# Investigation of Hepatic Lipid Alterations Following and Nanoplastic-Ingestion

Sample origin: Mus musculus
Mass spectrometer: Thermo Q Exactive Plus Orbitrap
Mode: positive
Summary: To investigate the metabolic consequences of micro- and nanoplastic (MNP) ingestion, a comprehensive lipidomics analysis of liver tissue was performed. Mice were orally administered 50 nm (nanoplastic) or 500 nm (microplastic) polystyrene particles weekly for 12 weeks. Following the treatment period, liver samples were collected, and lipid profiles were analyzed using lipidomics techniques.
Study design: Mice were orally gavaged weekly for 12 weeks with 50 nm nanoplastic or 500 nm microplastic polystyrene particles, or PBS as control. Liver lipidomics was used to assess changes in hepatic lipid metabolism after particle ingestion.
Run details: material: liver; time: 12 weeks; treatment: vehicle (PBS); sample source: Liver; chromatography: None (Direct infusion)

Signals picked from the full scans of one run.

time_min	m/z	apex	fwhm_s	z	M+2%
11.02	383.3668	3.5e4	3	-	-
11.02	425.2853	1.9e4	9	-	-
11.03	407.1825	2.8e4	7	-	-
11.03	396.3944	2.6e4	3	-	-
11.03	411.1872	1.0e4	10	-	-
11.03	419.2550	9.7e3	4	-	-
11.03	389.1315	9.6e3	4	-	-
11.03	390.1887	7.7e3	4	-	-
11.04	427.3246	3.7e4	7	-	-
11.04	396.2405	3.5e4	3	-	-
11.04	416.2665	3.3e4	3	-	-
11.04	420.2511	2.6e4	2	-	-
11.04	384.3105	2.4e4	2	-	-
11.04	381.1539	2.2e4	2	-	-
11.04	412.7775	1.8e4	3	-	-
11.04	381.3723	1.1e4	4	-	-
11.04	430.8879	1.0e4	2	-	-
11.04	409.2716	9.1e3	5	-	-
11.05	384.7720	6.4e4	4	-	-
11.05	410.2745	2.2e4	4	-	-
11.05	392.2426	2.2e4	4	-	-
11.05	425.3256	2.1e4	4	-	-
11.05	391.1952	1.9e4	3	-	-
11.05	393.2273	1.9e4	5	-	-
11.05	409.2568	1.9e4	5	-	-
11.05	383.2785	1.8e4	3	-	-
11.05	426.3057	1.2e4	4	-	-
11.05	382.2210	1.0e4	3	-	-
11.05	381.2274	6.9e3	4	-	-
11.06	421.2587	9.3e4	8	-	-
11.06	418.2283	2.0e4	5	-	-
11.06	383.2147	2.0e4	5	-	-
11.06	424.2531	1.9e4	4	-	-
11.06	418.7551	1.0e4	5	-	-
11.06	381.1460	6.5e3	4	-	-
11.07	391.2611	2.9e4	6	-	-
11.07	387.2890	2.8e4	4	-	-
11.07	385.2126	9.4e3	6	-	-
11.07	410.7615	2.3e4	4	-	-
11.07	425.3617	1.9e4	8	-	-
11.07	404.8126	1.8e4	7	-	-
11.07	404.3002	1.6e4	5	-	-
11.08	390.7324	2.6e4	4	-	-
11.08	428.8907	1.8e4	4	-	-
11.08	404.2564	1.5e4	6	-	-
11.08	417.0329	1.0e4	5	-	-
11.08	380.1545	9.4e3	6	-	-
11.09	422.3473	9.0e3	5	-	-
11.10	392.1033	3.6e4	2	-	-
11.10	402.2270	1.1e4	8	-	-
11.10	423.2245	1.1e4	3	-	-
11.10	398.3990	8.7e3	3	-	-
11.11	390.3207	3.0e4	5	-	-
11.11	416.2667	2.8e4	5	-	-
11.11	394.2798	2.1e4	5	-	-
11.11	395.1672	1.9e4	5	-	-
11.11	389.0940	9.3e3	3	-	-
11.11	387.3097	7.5e3	7	-	-
11.12	404.3365	3.7e4	5	-	-
11.12	401.2619	2.9e4	3	-	-
11.12	407.2413	2.3e4	4	-	-
11.12	397.1043	1.2e4	7	-	-
11.12	429.3004	1.0e4	5	-	-
11.12	393.3720	1.0e4	3	-	-
11.12	385.3309	8.2e3	6	-	-
11.13	385.2064	2.7e4	6	-	-
11.13	424.2896	1.1e4	4	-	-
11.14	383.3668	2.6e4	7	-	-
11.14	404.3106	2.1e4	3	-	-
11.14	411.2734	1.9e4	4	-	-
11.14	423.2743	1.8e4	3	-	-
11.14	407.1248	1.0e4	3	-	-
11.14	383.2345	6.2e3	4	-	-
11.14	430.8877	2.2e4	6	-	-
11.14	427.2177	8.9e3	2	-	-
11.14	408.1709	7.0e3	5	-	-
11.15	424.2536	2.4e4	3	-	-
11.15	408.3679	1.7e4	5	-	-
11.15	417.2529	1.6e4	4	-	-
11.15	426.3056	7.8e3	4	-	-
11.15	401.2366	7.4e3	5	-	-
11.16	398.2027	3.2e4	5	-	-
11.16	383.3516	1.1e4	3	-	-
11.17	409.2212	2.4e4	3	-	-
11.17	381.1540	2.4e4	7	-	-
11.17	393.2269	2.0e4	3	-	-
11.18	398.7613	2.9e4	5	-	-
